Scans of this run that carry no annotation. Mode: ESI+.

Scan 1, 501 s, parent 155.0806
128.0611: 999
153.0690: 894
115.0532: 737
152.0615: 500
127.0532: 406
129.0685: 371
126.0459: 93
116.0575: 90
105.0438: 61
151.0538: 57
129.0434: 46
102.0452: 45
130.0731: 43
145.0638: 43

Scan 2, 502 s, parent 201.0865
155.0847: 999
115.0533: 949
128.0612: 597
153.0692: 568
129.0688: 460
117.0688: 391
154.0764: 279
155.0598: 261
165.0699: 244
141.0691: 158
127.0536: 157
116.0593: 144
152.0614: 134
156.0884: 133
183.0805: 129
143.0848: 92
133.0640: 51
105.0435: 51
130.0723: 49

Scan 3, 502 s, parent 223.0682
149.0229: 999
141.0689: 559
121.0284: 380
165.0698: 275
181.1012: 270
115.0533: 261
191.0850: 238
128.0615: 177
143.0842: 172
129.0706: 159
153.0691: 142
135.0424: 132
195.1156: 128
192.0889: 127
146.0942: 115
117.0708: 106
154.0777: 98
150.0252: 88
167.0865: 86
147.0413: 84
119.0501: 83
145.1175: 81

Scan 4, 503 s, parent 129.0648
129.0673: 999
102.0452: 682
115.0546: 482
127.0546: 403
126.0457: 211
105.0686: 183
116.0607: 150
103.0538: 145
105.0442: 105
125.0393: 84
95.0457: 53
96.9609: 53
98.0135: 50
119.0441: 44
110.0350: 37

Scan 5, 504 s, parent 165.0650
115.0528: 999
163.0539: 507
128.0622: 381
152.0622: 309
139.0549: 307
144.0803: 243
153.0681: 190
121.0769: 159
141.0685: 137
129.0715: 119
120.0803: 106
143.0723: 90
95.9936: 85
110.0591: 85
157.1060: 85
153.8922: 82
98.9526: 77
140.0549: 77
142.0678: 77
155.0840: 77
116.0600: 71
162.0454: 71

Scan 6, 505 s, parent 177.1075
115.0527: 999
165.0704: 728
128.0620: 646
117.0698: 446
155.0596: 443
153.0691: 405
129.0684: 391
155.0850: 331
152.0602: 255
116.0611: 203
121.0299: 172
101.0010: 170
149.0222: 145
145.0655: 126
163.0622: 126
102.0453: 115
123.0783: 115
154.0777: 110
130.0759: 107
134.9815: 104
139.0523: 101
123.1155: 99

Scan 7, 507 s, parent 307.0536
135.0906: 999
118.0652: 315
106.0642: 234
136.9741: 188
136.0954: 118
227.1755: 113
199.1817: 112
119.0693: 100
155.0848: 91
203.1558: 68
105.0692: 50
95.0844: 46
109.1012: 44
141.0690: 40

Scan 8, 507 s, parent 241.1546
223.1486: 999
181.1014: 873
195.1164: 659
167.0856: 609
98.0596: 604
212.0850: 544
120.0791: 500
105.0695: 467
154.0735: 423
211.0751: 379
239.0916: 368
131.0826: 362
128.0614: 346
129.0683: 346
135.0447: 340
141.0695: 340
130.0732: 318
183.0799: 274
166.0774: 263
142.0714: 220
223.0981: 220
117.0705: 214

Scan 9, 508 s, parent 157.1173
128.0611: 999
155.0840: 633
115.0537: 625
153.0680: 423
127.0522: 337
155.0609: 288
129.0677: 282
154.0741: 276
152.0638: 233
116.0586: 155
144.0811: 115
143.0807: 109
103.0508: 101
150.0459: 92
116.0039: 75
131.0477: 63
113.9616: 60
101.0419: 58
130.0049: 58
116.9732: 55
139.0551: 55
110.0953: 49

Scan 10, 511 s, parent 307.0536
135.0908: 999
118.0645: 419
106.0645: 333
136.9729: 198
209.1168: 183
136.0944: 146
199.1797: 111
248.1762: 111
203.1558: 96
119.0663: 90
153.0534: 79
163.0855: 70
227.1769: 69
131.1154: 68
167.0634: 62
134.9566: 58
114.1004: 54
276.1682: 53
111.0419: 52
155.0837: 52
95.0823: 47
290.2155: 47

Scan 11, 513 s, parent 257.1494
117.0689: 999
254.0807: 707
115.0534: 425
257.1533: 410
111.0429: 358
157.0649: 302
226.0866: 169
129.0689: 133
128.0623: 126
255.0858: 126
171.0789: 125
118.0717: 108
155.0853: 103
105.0682: 89
133.0646: 75
131.0852: 71
141.0686: 54
227.0897: 48
153.0678: 47
116.0568: 44
131.0502: 44
158.0678: 41

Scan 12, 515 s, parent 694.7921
133.0854: 999
177.1122: 579
124.0797: 411
102.0664: 369
221.1382: 299
146.0933: 272
155.0984: 239
117.0902: 226
168.1064: 218
188.1034: 182
99.0789: 179
166.0900: 175
144.0765: 164
157.1225: 161
265.1644: 153
199.1250: 152
232.1299: 125
210.1162: 124
190.1203: 121
243.1520: 104
131.0700: 81
309.1910: 78

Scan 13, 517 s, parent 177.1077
128.0616: 999
117.0692: 919
101.0028: 899
115.0525: 769
130.0639: 292
155.0580: 279
129.0640: 273
165.0710: 242
110.9852: 230
95.0610: 223
97.9939: 205
102.9976: 205
109.0747: 205
149.0217: 192
99.9340: 168
106.9987: 161
135.1016: 161
105.9798: 143
137.1057: 143
142.0635: 143
150.9527: 143
116.0591: 136

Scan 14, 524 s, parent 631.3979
133.0851: 999
102.0662: 736
124.0795: 694
177.1120: 436
327.1956: 432
146.0934: 296
144.0766: 230
155.0984: 199
117.0902: 175
166.0901: 168
99.0790: 151
188.1036: 129
115.0745: 119
168.1063: 116
221.1383: 103
131.0691: 94
199.1246: 87
157.1218: 84
210.1170: 79
134.0893: 74
627.3596: 56
111.0717: 55

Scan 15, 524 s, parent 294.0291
205.1099: 999
190.0865: 873
266.1166: 586
281.1408: 451
191.0867: 432
190.0323: 375
117.0700: 340
280.1311: 274
141.0695: 271
236.0820: 233
162.0546: 230
192.0919: 224
203.0894: 224
115.0523: 211
97.0982: 170
195.0785: 158
169.1007: 151
131.0460: 145
237.0917: 142
265.1104: 139
96.0621: 135
209.0965: 135

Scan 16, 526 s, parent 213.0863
107.0480: 999
165.0700: 644
152.0613: 550
135.0436: 427
103.0531: 251
166.0759: 220
167.0851: 196
128.0609: 175
176.0620: 141
177.0686: 132
115.0533: 108
141.0691: 90
195.0809: 84
151.0537: 82
153.0662: 74
121.0283: 72
109.0270: 71
104.0597: 71
194.0730: 69
108.0525: 61
105.0439: 43
105.0340: 41

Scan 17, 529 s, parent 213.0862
107.0480: 999
165.0698: 688
152.0616: 563
135.0433: 438
103.0529: 292
167.0855: 215
177.0695: 209
128.0609: 198
176.0613: 197
166.0758: 167
141.0692: 107
115.0533: 98
151.0541: 95
129.0685: 82
109.0269: 81
153.0661: 77
194.0731: 65
121.0276: 63
108.0523: 62
105.0427: 57
104.0601: 53
195.0794: 47

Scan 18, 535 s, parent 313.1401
271.0601: 999
300.0629: 806
254.0582: 615
282.0518: 436
313.1437: 236
272.0646: 165
301.0654: 151
169.0298: 146
295.1346: 117
226.0609: 113
255.0607: 108
283.0556: 103
225.0553: 93
257.0448: 90
299.0565: 89
239.0341: 89
171.0100: 82
197.0587: 80
129.0364: 74
243.0637: 63
211.0395: 62
183.0448: 60

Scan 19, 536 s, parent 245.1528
122.0592: 999
120.0796: 644
146.0608: 483
158.0599: 334
159.0662: 302
154.0720: 286
164.0718: 282
134.0575: 266
160.0744: 230
130.0600: 226
108.0428: 197
143.0721: 185
98.0607: 181
168.9164: 181
153.8929: 169
188.9252: 157
189.0711: 153
200.1421: 153
188.1069: 149
121.0827: 145
142.0660: 141
105.0680: 137

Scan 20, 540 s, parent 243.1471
120.0802: 999
240.1034: 519
98.0589: 450
105.0692: 427
154.0737: 341
165.0675: 341
135.0783: 329
168.9166: 254
212.0830: 243
132.9727: 231
176.0704: 225
105.0286: 219
102.0464: 202
121.0828: 202
126.0504: 191
159.0453: 191
150.9512: 185
179.0660: 185
192.0832: 185
103.0563: 179
163.0578: 179
107.9640: 173

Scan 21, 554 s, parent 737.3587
133.0851: 999
159.0919: 795
124.0793: 592
102.0663: 528
239.1391: 523
313.1541: 502
177.1121: 468
120.0800: 397
499.2322: 325
306.1597: 310
166.0895: 277
334.1546: 265
117.0905: 235
146.0927: 215
155.0983: 200
425.2188: 194
300.1717: 186
99.0795: 178
211.1438: 171
482.2068: 162
144.0773: 151
188.1027: 148

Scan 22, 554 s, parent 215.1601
107.0484: 999
165.0692: 637
135.0437: 369
103.0529: 343
152.0611: 325
167.0857: 263
128.0615: 243
115.0537: 212
177.0701: 161
141.0698: 151
153.0659: 151
158.1910: 146
166.0784: 146
104.0616: 144
195.0778: 144
213.0872: 117
108.0514: 114
191.0829: 110
197.0640: 104
151.0556: 102
98.0609: 93
176.0610: 92

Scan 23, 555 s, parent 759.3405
133.0853: 999
102.0661: 504
177.1122: 413
124.0796: 394
759.3449: 333
146.0935: 296
144.0760: 249
166.0897: 212
117.0911: 195
99.0796: 193
157.1229: 168
188.1024: 153
168.1081: 137
115.0743: 120
221.1376: 117
612.2777: 96
210.1165: 93
155.0981: 91
190.1194: 85
134.0890: 66
131.0709: 61
232.1290: 59

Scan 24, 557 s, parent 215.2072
158.1906: 999
107.0478: 718
135.0431: 668
152.0602: 545
165.0685: 310
103.0532: 264
166.0779: 179
134.9545: 173
191.0863: 173
195.0817: 173
115.0547: 170
176.0616: 135
212.1489: 132
128.0611: 126
159.1947: 126
95.0476: 117
147.0688: 114
139.1313: 108
198.0655: 105
120.9874: 103
100.0758: 100
129.0689: 100

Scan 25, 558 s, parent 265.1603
213.0907: 999
135.0431: 702
107.0478: 681
167.0848: 194
103.0521: 170
152.0631: 142
195.0807: 126
177.0696: 125
165.0703: 99
214.0934: 99
166.0753: 94
123.0449: 93
121.0280: 66
185.0975: 66
239.1065: 66
105.0676: 64
191.0857: 63
136.0484: 62
187.0064: 52
140.9951: 50
119.0483: 44
192.0933: 41

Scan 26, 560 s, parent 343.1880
282.2785: 999
283.2820: 124
343.1893: 80
134.9538: 61
137.0472: 49
217.2131: 41

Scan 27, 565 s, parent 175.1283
128.0597: 999
101.0006: 503
117.0684: 450
115.0535: 375
155.0617: 189
128.9481: 132
133.0847: 125
129.0663: 117
95.0501: 114
143.0758: 106
106.0627: 98
122.0893: 98
134.9553: 98
138.9594: 98
125.0579: 95
157.0673: 95
161.0734: 95
129.1456: 87
156.0635: 87
97.9936: 83
147.0411: 79
134.0541: 76

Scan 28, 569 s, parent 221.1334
191.0842: 999
134.9559: 974
146.0588: 509
149.0232: 415
164.9617: 346
103.0546: 320
192.0915: 314
116.0590: 270
115.0043: 264
189.0706: 251
105.0414: 226
101.9491: 220
118.0774: 220
117.0664: 214
143.9454: 201
166.9967: 189
123.9771: 182
131.0733: 182
101.0123: 176
141.0695: 176
167.0866: 176
190.0737: 176

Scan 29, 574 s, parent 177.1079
128.0609: 999
101.0034: 715
117.0707: 500
115.0530: 480
175.1067: 285
123.0907: 266
132.0793: 266
163.0894: 247
156.9751: 234
155.0598: 221
97.9657: 202
129.0664: 183
138.9594: 183
97.9959: 177
130.0139: 177
131.0337: 164
116.0043: 158
122.0821: 158
153.9657: 158
161.0485: 158
157.0112: 152
106.9999: 145

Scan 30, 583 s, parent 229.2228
172.2052: 999
173.2067: 211
181.0979: 107
129.9446: 91
115.0515: 54
132.1198: 52
202.0799: 51
220.0864: 51
125.0685: 48
95.0837: 46
99.1138: 46
145.9300: 45
118.0398: 43
113.9756: 42
190.0631: 42
121.0765: 40

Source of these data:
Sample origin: Photorhabdus or Xenorhabdus
Instrument: impact
Preparation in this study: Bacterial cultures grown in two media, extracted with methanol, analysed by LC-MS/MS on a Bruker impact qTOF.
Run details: extract: methanol; method: Bruker impact qTOF LC-MS/MS; material: bacterial culture extract
Project: PhotoXeno Thai screen
Accession: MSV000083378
